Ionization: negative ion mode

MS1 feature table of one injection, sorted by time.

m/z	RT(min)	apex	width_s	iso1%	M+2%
298.794	6.28	7.4e0	8	-	-
140.901	6.31	1.6e1	19	-	-
757.217	6.36	1.6e1	10	-	-
148.898	6.36	1.5e1	42	-	-
176.849	6.36	1.4e1	7	-	-
1031.050	6.38	1.1e1	9	73	-
1062.014	6.38	1.1e1	7	-	-
758.210	6.39	9.1e0	6	-	-
220.826	6.39	6.4e0	5	-	-
1019.083	6.39	6.1e0	8	-	-
1076.052	6.39	5.1e0	4	-	-
1005.123	6.41	2.0e1	7	-	-
987.063	6.41	2.0e1	6	-	-
918.140	6.41	1.3e1	8	-	-
818.175	6.41	1.3e1	8	-	-
143.897	6.43	1.7e1	49	-	-
240.862	6.43	9.1e0	8	-	-
178.839	6.45	1.5e1	10	-	-
174.863	6.45	1.0e1	10	-	-
761.247	6.46	2.3e1	8	-	-
862.179	6.46	9.1e0	14	-	-
305.790	6.50	1.4e1	9	-	-
1005.107	6.50	1.0e1	6	-	-
729.225	6.51	2.5e1	6	-	-
914.118	6.51	2.2e1	10	-	-
115.921	6.51	2.0e1	21	-	-
855.199	6.51	1.0e1	9	-	-
103.923	6.51	6.2e0	10	-	-
1097.036	6.53	1.4e1	10	-	-
967.326	6.53	6.1e0	6	-	-
886.156	6.55	2.2e1	5	-	-
478.115	6.55	1.4e1	6	-	-
1141.031	6.55	1.0e1	7	-	-
145.897	6.56	1.3e1	7	-	-
815.162	6.58	2.3e1	10	-	-
270.859	6.58	9.1e0	7	-	-
250.938	6.60	2.3e1	8	-	-
581.190	6.60	1.5e1	6	-	-
300.785	6.60	7.1e0	11	-	-
137.007	6.63	1.3e1	13	-	-
